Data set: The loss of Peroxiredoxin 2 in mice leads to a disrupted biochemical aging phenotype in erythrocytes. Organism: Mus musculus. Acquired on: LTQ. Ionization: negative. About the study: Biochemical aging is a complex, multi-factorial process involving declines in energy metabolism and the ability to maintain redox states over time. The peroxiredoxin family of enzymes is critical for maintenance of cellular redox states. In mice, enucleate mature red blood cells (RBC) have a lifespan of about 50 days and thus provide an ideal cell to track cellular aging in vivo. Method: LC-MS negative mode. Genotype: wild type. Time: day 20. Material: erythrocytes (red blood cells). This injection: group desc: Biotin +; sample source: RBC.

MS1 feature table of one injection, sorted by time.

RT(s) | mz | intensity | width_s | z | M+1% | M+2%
295 | 379.4 | 1.3e4 | 3 | - | - | -
295 | 372.8 | 6.1e3 | 3 | 1 | 41 | -
295 | 234.1 | 4.6e3 | 3 | - | - | -
295 | 460.6 | 4.2e3 | 2 | - | - | -
295 | 344.2 | 3.2e3 | 3 | - | - | -
295 | 263.1 | 3.1e3 | 2 | - | - | -
295 | 420.6 | 3.0e3 | 2 | - | - | -
295 | 681.4 | 3.0e3 | 3 | - | - | -
295 | 556.1 | 2.5e3 | 5 | - | - | -
295 | 406.0 | 2.3e3 | 2 | - | - | -
295 | 509.9 | 2.3e3 | 4 | - | - | -
295 | 858.7 | 2.3e3 | 3 | - | - | -
295 | 447.8 | 2.2e3 | 4 | - | - | -
295 | 385.4 | 2.2e3 | 5 | - | - | -
295 | 521.6 | 2.2e3 | 4 | - | - | -
295 | 304.0 | 2.1e3 | 5 | - | - | -
295 | 487.6 | 1.7e3 | 3 | - | - | -
295 | 734.8 | 1.6e3 | 2 | - | - | -
295 | 640.8 | 1.5e3 | 3 | - | - | -
295 | 398.1 | 1.5e3 | 3 | - | - | -
296 | 242.5 | 8.0e3 | 4 | - | - | -
296 | 418.6 | 7.9e3 | 4 | - | - | -
296 | 266.3 | 7.2e3 | 2 | - | - | -
296 | 484.7 | 4.8e3 | 4 | - | - | -
296 | 436.9 | 4.5e3 | 5 | 1 | 46 | -
296 | 502.4 | 4.0e3 | 3 | - | - | -
296 | 396.6 | 3.8e3 | 5 | - | - | -
296 | 560.7 | 3.6e3 | 3 | - | - | -
296 | 884.3 | 3.6e3 | 2 | - | - | -
296 | 868.5 | 3.4e3 | 3 | - | - | -
296 | 412.4 | 3.4e3 | 4 | - | - | -
296 | 417.9 | 3.3e3 | 4 | - | - | -
296 | 348.7 | 3.2e3 | 3 | - | - | -
296 | 303.2 | 3.0e3 | 11 | - | - | -
296 | 699.5 | 2.8e3 | 3 | - | - | -
296 | 288.1 | 2.8e3 | 3 | - | - | -
296 | 371.3 | 2.7e3 | 1 | - | - | -
296 | 628.2 | 2.7e3 | 1 | - | - | -
296 | 462.0 | 2.7e3 | 6 | - | - | -
296 | 470.2 | 2.5e3 | 2 | - | - | -
296 | 408.5 | 2.4e3 | 4 | - | - | -
296 | 246.3 | 2.4e3 | 4 | - | - | -
296 | 518.2 | 2.3e3 | 3 | - | - | -
296 | 832.4 | 2.2e3 | 3 | - | - | -
296 | 543.2 | 2.1e3 | 4 | - | - | -
296 | 528.0 | 2.1e3 | 2 | - | - | -
296 | 506.9 | 2.1e3 | 5 | - | - | -
296 | 494.7 | 2.0e3 | 2 | - | - | -
296 | 553.7 | 1.9e3 | 3 | - | - | -
296 | 634.5 | 1.8e3 | 3 | - | - | -
296 | 495.6 | 1.7e3 | 5 | - | - | -
296 | 848.1 | 1.6e3 | 5 | - | - | -
296 | 274.1 | 1.6e3 | 7 | - | - | -
296 | 623.6 | 1.4e3 | 7 | - | - | -
296 | 376.2 | 1.0e4 | 3 | 1 | 34 | -
296 | 252.1 | 6.6e3 | 4 | - | - | -
296 | 480.1 | 5.7e3 | 5 | - | - | -
296 | 508.7 | 4.2e3 | 3 | - | - | -
296 | 417.4 | 4.0e3 | 5 | - | - | -
296 | 356.2 | 3.6e3 | 4 | - | - | -
296 | 374.1 | 3.6e3 | 6 | - | - | -
296 | 378.3 | 3.1e3 | 2 | - | - | -
296 | 476.0 | 3.0e3 | 4 | - | - | -
296 | 538.7 | 2.8e3 | 3 | - | - | -
296 | 371.9 | 2.8e3 | 7 | - | - | -
296 | 833.0 | 2.8e3 | 3 | - | - | -
296 | 323.1 | 2.7e3 | 7 | - | - | -
296 | 339.1 | 2.6e3 | 4 | - | - | -
296 | 924.2 | 2.1e3 | 2 | - | - | -
296 | 744.2 | 1.7e3 | 4 | - | - | -
296 | 755.5 | 1.5e3 | 5 | - | - | -
296 | 556.6 | 1.5e3 | 3 | - | - | -
296 | 484.0 | 1.5e3 | 3 | - | - | -
296 | 781.2 | 1.4e3 | 3 | - | - | -
297 | 303.0 | 4.7e3 | 4 | - | - | -
297 | 296.4 | 2.9e3 | 13 | - | - | -
297 | 430.4 | 2.1e3 | 3 | - | - | -
297 | 667.1 | 1.6e3 | 3 | - | - | -
297 | 483.4 | 1.5e3 | 3 | - | - | -
297 | 533.0 | 1.4e3 | 5 | - | - | -
297 | 677.9 | 1.3e3 | 3 | - | - | -
297 | 372.5 | 4.3e3 | 2 | - | - | -
297 | 140.2 | 3.9e3 | 11 | - | - | -
297 | 286.3 | 3.9e3 | 3 | - | - | -
297 | 343.1 | 3.0e3 | 3 | - | - | -
297 | 498.7 | 2.9e3 | 2 | - | - | -
297 | 467.2 | 2.3e3 | 1 | - | - | -
297 | 398.5 | 2.3e3 | 6 | - | - | -
297 | 446.9 | 2.2e3 | 4 | - | - | -
297 | 445.1 | 1.8e3 | 4 | - | - | -
297 | 387.0 | 1.8e3 | 3 | - | - | -
297 | 526.5 | 1.5e3 | 2 | - | - | -
297 | 845.5 | 1.4e3 | 4 | - | - | -
297 | 360.2 | 9.0e3 | 2 | - | - | -
297 | 361.3 | 3.9e3 | 2 | - | - | -
297 | 218.2 | 2.8e3 | 2 | - | - | -
297 | 457.3 | 1.8e3 | 4 | - | - | -
297 | 413.5 | 1.7e3 | 4 | - | - | -
297 | 557.4 | 1.6e3 | 3 | - | - | -
298 | 311.2 | 1.3e4 | 2 | - | - | -
